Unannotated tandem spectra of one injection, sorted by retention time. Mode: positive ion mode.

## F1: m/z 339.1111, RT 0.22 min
144.982	6
162.992	13
164.993	5
172.978	7
182.962	7
190.988	30
191.990	7
192.986	7
200.974	21
201.975	5
202.970	6
218.984	100
219.985	30
220.981	30
221.980	5
240.953	4
258.963	6
259.966	5
276.973	5
337.105	20

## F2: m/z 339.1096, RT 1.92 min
105.033	25
163.075	12
197.014	4
337.104	100
339.109	4

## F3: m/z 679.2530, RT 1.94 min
337.105	44
338.107	9
365.135	100
366.137	19

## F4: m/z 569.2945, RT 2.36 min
91.041	5
164.107	6
196.134	18
210.121	4
215.021	5
217.118	12
230.140	5
245.184	10
277.195	5
323.197	100
324.202	22
325.200	6
337.108	13
353.208	18
371.218	16
372.224	6
389.227	16
390.243	4
436.171	4
447.231	6
485.362	4
533.268	7
551.273	5

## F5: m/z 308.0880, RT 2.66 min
65.040	4
93.034	14
95.060	9
96.068	10
108.045	21
120.045	46
121.050	5
122.071	16
123.079	71
124.086	100
125.079	6
136.039	31
138.053	5
148.051	51
184.005	45
185.010	5
186.033	17
204.044	83
205.046	5
213.113	20
241.108	57
242.110	12
308.089	12

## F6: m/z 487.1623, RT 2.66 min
149.058	5
207.099	6
209.078	35
210.076	7
226.025	5
279.090	6
301.072	100
302.076	13
303.073	5
353.064	6

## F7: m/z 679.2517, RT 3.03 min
337.104	48
338.106	12
365.136	100
366.139	20

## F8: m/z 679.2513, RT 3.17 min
337.104	54
338.108	13
365.135	100
366.137	21

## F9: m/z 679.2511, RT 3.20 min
337.106	50
338.108	10
365.136	100
366.139	21
367.140	4

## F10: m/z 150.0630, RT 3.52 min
77.039	17
95.049	31
105.035	100
106.041	10

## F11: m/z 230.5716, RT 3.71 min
77.039	5
95.049	11
105.034	100
106.038	9
119.001	4
145.016	4
149.060	51
150.062	8
160.991	13
163.027	4
179.001	33
197.012	55
215.022	83
216.026	8

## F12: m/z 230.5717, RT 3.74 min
77.040	6
95.049	10
105.034	100
106.038	10
149.059	50
150.062	8
160.990	10
163.028	7
179.002	26
197.012	42
198.015	5
215.022	77
216.027	7

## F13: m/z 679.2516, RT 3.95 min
337.104	48
338.106	11
365.136	100
366.139	22

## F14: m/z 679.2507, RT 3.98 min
337.104	51
338.105	10
365.136	100
366.139	18

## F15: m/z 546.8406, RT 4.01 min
89.061	4
133.087	11
177.112	4
233.078	16
337.104	100
338.106	17

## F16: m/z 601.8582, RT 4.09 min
89.060	54
124.081	18
133.086	100
144.077	52
166.092	30
177.112	84
188.105	12
337.107	26
338.104	12
365.139	29
407.060	17
409.060	13
600.307	11

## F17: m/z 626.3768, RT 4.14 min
89.060	9
133.086	10
177.112	6
540.006	4
541.006	7
622.030	6
623.031	100
624.035	26

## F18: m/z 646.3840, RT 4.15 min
89.060	8
133.085	11
149.060	10
177.112	5
337.104	100

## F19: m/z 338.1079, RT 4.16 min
105.035	17
338.107	100

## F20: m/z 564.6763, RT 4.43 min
89.060	15
124.081	5
133.085	16
146.095	4
177.112	6
249.145	5
251.158	6
337.104	100
338.106	16

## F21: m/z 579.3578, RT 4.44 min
89.060	22
102.069	15
124.082	9
133.086	26
177.114	8
261.110	24
262.114	24
263.111	9
267.155	8
337.105	68
338.109	100
339.112	23
365.129	6

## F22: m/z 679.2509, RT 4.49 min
337.104	56
338.107	13
365.135	100
366.140	24
367.144	4

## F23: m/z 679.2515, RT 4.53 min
337.104	40
338.107	9
365.136	100
366.141	15

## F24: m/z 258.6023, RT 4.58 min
95.053	6
105.034	100
106.037	9
160.993	4
163.076	44
164.076	10
179.003	6
197.012	16
215.023	26
233.035	4

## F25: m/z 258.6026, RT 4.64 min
105.034	100
106.037	8
160.990	11
163.075	39
164.079	6
179.002	32
180.006	5
191.058	6
197.011	53
215.023	84
216.025	5
233.034	6

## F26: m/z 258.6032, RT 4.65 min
77.040	6
105.034	100
106.036	8
123.044	5
160.991	13
163.075	34
164.077	5
179.001	17
197.013	32
215.023	50
216.024	4
233.035	7

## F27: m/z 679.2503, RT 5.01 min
337.105	55
338.107	13
365.136	100
366.138	22

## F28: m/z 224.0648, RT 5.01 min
105.035	61
169.038	37
179.001	51
190.998	29
207.032	51
209.011	100
214.987	40
215.024	57

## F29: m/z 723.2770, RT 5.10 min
337.104	14
409.162	100
410.165	26

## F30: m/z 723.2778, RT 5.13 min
337.105	20
409.163	100
410.164	21
411.169	5

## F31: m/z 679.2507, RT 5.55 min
337.103	51
338.107	10
365.136	100
366.140	24
409.164	6

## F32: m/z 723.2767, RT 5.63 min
337.104	82
338.108	20
409.161	100
410.166	25

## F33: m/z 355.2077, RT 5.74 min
105.035	5
283.184	23
355.209	100

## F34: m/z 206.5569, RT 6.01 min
56.968	5
77.041	10
95.049	15
105.034	100
106.035	6
150.984	19
160.991	19
179.000	40
197.012	68
198.018	8

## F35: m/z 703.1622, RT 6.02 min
285.063	5
389.046	16
391.042	5
407.056	100
408.058	22
409.054	30
410.057	5

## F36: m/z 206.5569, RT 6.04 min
77.039	14
95.050	33
105.034	100
106.036	6
117.001	7
150.984	12
160.992	27
179.002	29
197.012	88
198.015	6

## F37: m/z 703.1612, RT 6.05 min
149.060	4
285.064	5
389.047	17
391.043	4
407.057	100
408.060	20
409.054	28
410.057	5

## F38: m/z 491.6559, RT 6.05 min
105.034	43
149.060	65
150.063	6
197.012	7
215.022	13
267.054	7
285.063	10
334.096	100
335.099	10
371.080	12
389.092	11
475.106	29
476.108	7

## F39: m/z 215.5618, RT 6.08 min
77.039	5
95.048	22
105.034	100
106.037	9
160.991	22
179.001	46
197.012	68
198.018	7

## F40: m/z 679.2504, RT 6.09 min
337.104	48
338.110	10
365.136	100
366.139	24

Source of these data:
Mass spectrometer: maXis
Run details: method: C18 RP-UPLC maXis Impact positive mode; run type: blank
